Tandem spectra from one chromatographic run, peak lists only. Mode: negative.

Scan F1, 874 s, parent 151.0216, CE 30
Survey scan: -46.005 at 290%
56.938:54 60.986:52 92.106:52 104.020:86 105.016:999 130.015:177 131.012:715

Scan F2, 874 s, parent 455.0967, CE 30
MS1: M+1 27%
69.976:142 93.033:53 185.060:171 259.079:155 261.092:775 262.095:89 290.987:87 305.080:277 310.993:68 328.981:73 349.072:999 350.074:170 374.989:89 414.983:90

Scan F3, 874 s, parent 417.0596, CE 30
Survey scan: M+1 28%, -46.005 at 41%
70.996:69 185.060:68 261.091:241 290.987:125 305.086:92 336.992:66 345.074:474 349.071:266 356.979:236 371.053:999 372.059:131 376.981:217 389.059:145 396.988:135

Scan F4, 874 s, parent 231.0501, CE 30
86.009:53 87.005:48 99.924:45 100.025:29 101.021:36 102.004:16 115.919:21 182.988:21 190.992:23 200.019:20 210.999:34 213.040:17 214.035:15 231.052:999

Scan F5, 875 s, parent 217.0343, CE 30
85.013:6 86.008:59 87.005:61 130.017:7 133.009:6 143.036:11 144.031:30 152.996:7 171.030:31 172.027:93 197.001:10 199.022:22 200.020:51 217.033:999

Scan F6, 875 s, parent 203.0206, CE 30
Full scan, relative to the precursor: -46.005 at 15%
129.020:75 130.015:192 157.015:354 158.011:999

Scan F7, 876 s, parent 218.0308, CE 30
86.008:33 87.005:60 144.031:20 145.029:22 172.027:53 173.023:52 200.020:24 201.016:15 218.031:999

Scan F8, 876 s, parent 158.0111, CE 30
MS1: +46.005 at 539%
89.023:40 92.994:48 97.064:39 102.988:73 113.060:44 114.988:114 129.020:100 130.017:948 131.012:999 158.011:232

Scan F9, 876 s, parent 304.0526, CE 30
70.954:107 130.015:278 131.012:98 173.027:768 174.022:999 175.019:213 185.060:155 243.031:223 244.983:147 261.091:509 264.988:126 282.982:106 286.042:437 287.040:599

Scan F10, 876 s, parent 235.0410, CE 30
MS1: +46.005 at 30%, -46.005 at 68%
89.003:144 102.004:194 103.000:999 104.020:106 159.007:102 173.027:80 174.022:115 188.039:193 189.036:350 194.986:105 214.994:302 217.033:392 218.031:471 235.042:204

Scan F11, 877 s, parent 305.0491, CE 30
130.015:166 131.012:153 173.027:429 174.022:999 175.019:435 185.060:189 244.026:98 244.983:106 261.092:337 262.039:128 264.992:108 286.041:108 287.040:603 288.034:514

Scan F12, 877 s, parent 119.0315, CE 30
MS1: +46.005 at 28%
60.346:973 69.284:871 87.026:999 100.977:906

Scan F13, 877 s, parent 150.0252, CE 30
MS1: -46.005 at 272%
68.995:74 87.005:91 104.019:648 105.016:999 129.020:120 130.015:588 131.012:941

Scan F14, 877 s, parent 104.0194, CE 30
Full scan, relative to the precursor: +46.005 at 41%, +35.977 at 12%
72.111:999 73.341:657 83.169:786 87.346:769

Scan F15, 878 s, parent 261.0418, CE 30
129.020:261 130.017:999 131.012:645 217.033:189 218.031:259 219.026:34 243.031:98 244.026:87 261.044:98

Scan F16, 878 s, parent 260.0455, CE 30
128.024:48 129.020:604 130.017:999 131.012:284 216.038:98 217.033:274 218.031:110 242.035:74 243.031:136 260.046:74

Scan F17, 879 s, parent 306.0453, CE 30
130.016:131 131.012:232 173.027:121 174.024:999 175.019:989 244.028:129 245.023:50 261.044:51 262.038:193 263.035:122 266.988:159 287.039:210 288.034:689 289.033:225

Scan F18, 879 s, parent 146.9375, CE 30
72.959:999 102.948:847 121.964:772

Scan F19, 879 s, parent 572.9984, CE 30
408.995:210 426.984:150 428.973:999 432.989:174 448.980:512 452.986:215 468.990:243 472.984:152 485.917:136 492.994:260 512.987:337 532.994:256 552.996:340 572.999:319

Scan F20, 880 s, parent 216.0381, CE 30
85.013:28 86.009:99 87.005:53 113.003:11 143.035:32 153.016:15 171.030:86 176.966:11 194.989:18 197.003:20 198.027:16 199.023:55 216.039:999

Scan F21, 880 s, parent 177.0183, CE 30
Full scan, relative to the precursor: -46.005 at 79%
72.961:114 92.994:999 113.001:794 130.017:196 131.014:575 132.012:826 145.028:137 147.008:144 177.018:538

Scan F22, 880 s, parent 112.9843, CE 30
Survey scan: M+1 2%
68.994:999 103.143:31 112.984:53

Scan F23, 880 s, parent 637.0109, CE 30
421.449:149 422.987:149 429.000:180 433.014:180 452.974:999 472.980:851 492.981:688 512.998:396 536.984:177 557.001:224 597.016:263 637.010:187

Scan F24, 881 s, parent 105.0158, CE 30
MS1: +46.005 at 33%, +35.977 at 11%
70.843:999 84.468:506 89.640:390

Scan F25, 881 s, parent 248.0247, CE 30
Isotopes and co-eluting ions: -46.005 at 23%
103.000:197 130.015:150 131.012:189 173.027:140 174.024:839 175.019:591 201.022:249 202.020:999 203.015:643 217.033:192 218.031:657 219.026:421 220.030:181 228.990:187

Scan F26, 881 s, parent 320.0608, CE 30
130.015:324 131.012:356 174.024:958 175.020:970 188.039:722 189.036:470 214.994:290 236.997:254 254.986:318 278.984:299 288.034:354 301.052:383 302.050:999 303.049:396

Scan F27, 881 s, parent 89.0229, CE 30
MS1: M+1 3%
70.349:70 71.505:114 89.023:999

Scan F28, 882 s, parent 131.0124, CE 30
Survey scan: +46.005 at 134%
55.382:606 59.964:599 63.784:737 68.416:698 69.788:685 73.156:730 83.514:757 87.009:627 131.012:999

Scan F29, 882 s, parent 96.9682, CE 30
78.957:999 79.956:53

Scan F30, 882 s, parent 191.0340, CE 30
58.993:145 87.924:35 102.947:999 103.919:55 105.016:41 111.007:63 129.020:31 130.016:113 131.012:53 146.937:314 170.985:92

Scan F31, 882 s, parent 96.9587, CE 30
78.957:870 79.956:54 96.958:999

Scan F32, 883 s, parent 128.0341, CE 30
67.731:444 69.645:410 70.377:999 82.897:414 92.094:410 128.034:740

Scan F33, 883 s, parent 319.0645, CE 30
131.012:210 173.027:275 174.024:999 175.019:489 188.040:835 189.036:275 214.994:473 276.055:250 278.983:548 288.034:302 298.992:555 300.059:244 301.053:782 302.050:514

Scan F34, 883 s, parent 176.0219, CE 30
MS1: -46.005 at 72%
72.956:35 92.994:214 113.001:209 118.965:160 130.017:101 131.014:132 146.959:999 147.963:74 154.992:38 160.976:89 176.021:104

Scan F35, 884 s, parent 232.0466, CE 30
86.008:29 87.005:59 99.924:13 100.025:13 101.021:30 102.003:26 103.000:12 115.919:15 144.923:9 187.043:13 200.019:15 212.996:10 214.038:9 232.047:999

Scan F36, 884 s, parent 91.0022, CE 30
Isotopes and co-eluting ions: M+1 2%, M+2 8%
62.402:979 81.353:999

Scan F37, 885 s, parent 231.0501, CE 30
86.009:72 87.005:54 100.025:39 101.021:35 115.919:19 171.005:15 187.942:16 190.992:36 196.253:11 210.999:37 214.035:22 231.052:999

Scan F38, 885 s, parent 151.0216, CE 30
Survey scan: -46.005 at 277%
96.023:54 104.020:115 105.016:999 130.015:163 131.012:662

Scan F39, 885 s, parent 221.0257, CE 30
58.993:49 89.004:339 130.017:47 131.012:204 145.028:91 154.992:92 174.024:354 175.019:999 176.018:96 180.992:34 190.019:33 191.014:93 200.997:32 221.027:340

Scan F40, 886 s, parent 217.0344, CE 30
85.013:9 86.008:66 87.005:67 106.898:7 143.035:10 144.031:29 153.016:9 171.030:31 172.027:91 176.995:7 197.003:7 199.022:19 200.019:37 217.033:999

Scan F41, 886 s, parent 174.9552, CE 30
118.965:83 146.959:999 154.992:53 160.976:78 174.956:116

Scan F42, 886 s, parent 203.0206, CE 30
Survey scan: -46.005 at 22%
129.020:72 130.015:194 157.015:330 158.011:999

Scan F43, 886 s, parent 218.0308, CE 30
86.009:24 87.005:77 144.032:20 145.029:24 171.032:5 172.027:50 173.022:59 200.019:25 201.016:14 218.031:999

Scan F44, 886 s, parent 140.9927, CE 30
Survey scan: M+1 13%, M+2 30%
50.373:999

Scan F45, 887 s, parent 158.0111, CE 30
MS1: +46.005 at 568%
70.956:52 86.009:31 86.992:37 92.995:41 102.987:81 113.002:34 114.987:106 129.020:89 130.015:968 131.012:999 158.011:227

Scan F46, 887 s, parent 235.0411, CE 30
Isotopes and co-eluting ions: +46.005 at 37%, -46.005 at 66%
89.003:125 102.004:182 103.000:999 104.020:117 105.016:74 159.008:103 174.022:106 188.039:154 189.036:408 194.986:99 214.995:272 217.033:485 218.031:518 235.043:173

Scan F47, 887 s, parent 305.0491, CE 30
130.015:163 131.012:149 173.027:335 174.022:999 175.019:456 243.031:95 244.029:129 244.983:93 261.039:159 262.039:155 264.986:106 286.041:115 287.039:596 288.034:464

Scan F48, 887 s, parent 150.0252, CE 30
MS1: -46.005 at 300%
57.910:74 104.020:667 105.016:999 130.015:593 131.012:852

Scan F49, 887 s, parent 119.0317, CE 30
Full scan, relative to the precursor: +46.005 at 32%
52.283:992 54.361:852 62.129:919 63.518:891 66.132:945 69.804:999 97.245:806 106.741:838

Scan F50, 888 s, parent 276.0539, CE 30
129.020:64 130.015:684 131.012:999 143.035:32 144.031:332 145.028:471 192.987:51 231.052:68 232.047:283 233.043:174 244.026:47 258.041:96 276.054:84

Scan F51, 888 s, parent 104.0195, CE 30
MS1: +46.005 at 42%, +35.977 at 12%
57.914:304 70.332:999 85.711:347 91.393:314

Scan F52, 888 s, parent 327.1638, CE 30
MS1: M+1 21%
53.985:7 71.952:7 76.029:5 199.006:15 219.248:7 242.985:32 246.999:9 266.984:14 279.077:7 286.993:13 306.980:12 309.211:12 327.167:999

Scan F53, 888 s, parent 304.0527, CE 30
129.020:123 130.017:213 131.012:142 172.030:127 173.027:882 174.024:999 175.019:194 243.031:146 244.983:124 261.040:256 264.992:186 282.982:116 286.042:537 287.040:710

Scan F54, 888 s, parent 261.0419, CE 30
129.020:253 130.017:999 131.012:608 217.036:159 218.031:256 219.026:31 243.030:84 244.029:85 261.043:79

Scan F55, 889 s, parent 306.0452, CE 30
130.015:124 131.012:245 145.028:58 173.027:112 174.022:831 175.019:999 243.031:45 244.029:127 262.040:180 263.035:87 266.987:112 287.040:206 288.034:656 289.033:194

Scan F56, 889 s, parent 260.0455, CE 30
128.023:44 129.020:586 130.015:999 131.012:291 216.038:101 217.033:289 218.031:95 242.035:65 243.030:132 260.046:76

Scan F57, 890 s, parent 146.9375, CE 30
71.788:999 85.510:639 95.305:678 112.089:624 141.230:741

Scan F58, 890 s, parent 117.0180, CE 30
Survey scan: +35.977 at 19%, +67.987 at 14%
58.299:228 73.028:999 78.444:222 99.275:256 99.924:315 106.468:261

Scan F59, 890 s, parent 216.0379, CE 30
85.013:33 86.009:121 87.005:20 111.007:17 133.011:14 143.035:31 152.996:16 166.994:11 171.030:77 197.003:22 198.027:24 199.023:65 216.039:999

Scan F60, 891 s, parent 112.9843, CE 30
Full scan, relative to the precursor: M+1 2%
68.994:999 71.653:40

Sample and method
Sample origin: Homo sapiens
Instrument: Agilent 6545 QTOF
Preparation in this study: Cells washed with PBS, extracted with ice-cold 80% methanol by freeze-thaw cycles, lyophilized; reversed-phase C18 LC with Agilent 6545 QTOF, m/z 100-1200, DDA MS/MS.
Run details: genotype: KDM2B knockdown (shKDM2B); material: breast cancer cells; strain: MDA-MB-231; extract: 80% methanol; chromatography: Reversed phase; Agilent InfityLab Poroshell 120 SB-C18 (100 x 2.1mm, 2.7um)
Title: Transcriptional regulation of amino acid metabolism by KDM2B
